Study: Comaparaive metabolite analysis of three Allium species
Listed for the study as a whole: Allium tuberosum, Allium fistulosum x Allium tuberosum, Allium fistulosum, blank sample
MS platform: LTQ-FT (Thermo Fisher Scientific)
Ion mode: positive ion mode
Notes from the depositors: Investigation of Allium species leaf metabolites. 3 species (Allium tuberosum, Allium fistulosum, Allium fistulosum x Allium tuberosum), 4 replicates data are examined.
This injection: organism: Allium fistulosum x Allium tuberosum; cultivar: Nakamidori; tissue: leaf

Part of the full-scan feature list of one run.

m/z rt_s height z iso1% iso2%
758.589 2907 1.7e4 - - -
464.125 2908 2.4e4 - - -
704.453 2911 2.7e4 - - -
249.206 2911 2.0e4 - - -
681.593 2911 1.8e4 - - -
557.173 2911 1.5e4 - - -
651.413 2913 5.2e4 - - -
772.463 2913 1.5e4 - - -
772.480 2914 1.1e5 1 51 -
811.924 2914 5.2e4 - - -
537.143 2914 4.5e4 - - -
686.451 2914 2.8e4 - - -
465.135 2914 1.7e4 - - -
810.940 2916 2.4e4 - - -
464.124 2916 2.0e4 - - -
552.430 2916 1.7e4 - - -
814.527 2917 8.3e4 1 38 -
1066.244 2917 7.7e4 3 177 -
1079.227 2919 2.8e4 3 103 -
583.417 2919 2.5e4 - - -
652.416 2919 1.7e4 - - -
555.167 2919 1.6e4 - - -
815.218 2919 1.6e4 - - -
1079.895 2920 1.9e4 - - -
788.547 2920 1.7e4 - - -
808.576 2922 1.9e4 - - -
925.276 2922 1.5e4 - - -
565.406 2922 1.5e4 - - -
697.455 2923 2.1e4 - - -
1132.746 2923 1.7e4 - - -
464.125 2925 2.3e4 - - -
463.138 2928 4.9e4 - - -
782.581 2928 2.0e4 - - -
717.529 2929 5.9e4 - - -
539.148 2929 4.7e4 1 38 -
610.296 2929 3.5e4 - - -
371.102 2929 3.1e4 - - -
781.543 2931 1.1e5 - - -
308.001 2931 4.8e4 - - -
382.030 2931 3.0e4 - - -
554.169 2931 2.9e4 - - -
519.132 2931 2.1e4 - - -
716.511 2931 1.8e4 - - -
378.030 2932 7.5e4 - - -
463.126 2932 6.8e4 - - -
628.213 2932 1.8e4 - - -
608.395 2934 7.2e4 1 38 -
650.429 2934 2.2e4 - - -
266.233 2934 2.0e4 - - -
1258.723 2935 3.7e4 1 76 -
780.488 2935 3.7e4 1 37 -
538.142 2935 1.9e4 - - -
781.544 2937 1.2e5 - - -
538.150 2937 7.4e4 - - -
812.426 2937 1.6e4 - - -
1200.700 2938 2.2e4 - - -
754.542 2940 1.6e4 - - -
781.578 2941 6.4e4 - - -
464.125 2941 1.9e4 - - -
1390.847 2943 5.2e4 1 34 -
781.596 2943 2.6e4 - - -
780.610 2944 1.5e4 - - -
1140.624 2946 3.4e4 - - -
464.125 2946 2.4e4 - - -
628.185 2946 2.2e4 - - -
470.359 2946 1.7e4 - - -
609.294 2947 1.1e5 - - -
783.568 2947 4.7e4 - - -
719.440 2947 3.3e4 1 45 -
1388.779 2947 2.8e4 - - -
810.373 2947 2.3e4 2 67 -
1123.720 2947 1.9e4 - - -
780.449 2947 1.6e4 - - -
754.477 2947 1.6e4 - - -
698.560 2949 2.3e4 - - -
541.283 2950 3.1e4 - - -
1366.854 2950 2.5e4 - - -
714.474 2950 1.9e4 - - -
818.418 2950 1.8e4 - - -
1141.629 2950 1.6e4 - - -
377.043 2952 8.5e4 - - -
811.406 2952 2.7e4 - - -
660.412 2952 1.9e4 - - -
611.159 2952 1.9e4 - - -
1311.759 2952 1.7e4 - - -
716.571 2952 1.7e4 - - -
409.755 2952 1.7e4 - - -
631.193 2953 2.0e4 - - -
660.438 2953 2.0e4 - - -
379.040 2955 1.1e5 - - -
537.159 2955 2.4e4 - - -
380.037 2955 2.2e4 - - -
249.206 2955 1.8e4 - - -
702.458 2956 2.2e4 1 43 -
758.557 2956 2.2e4 - - -
569.193 2956 1.8e4 - - -
1389.780 2958 2.2e4 - - -
702.202 2958 1.8e4 - - -
702.231 2958 1.7e4 - - -
1139.697 2959 3.2e4 - - -
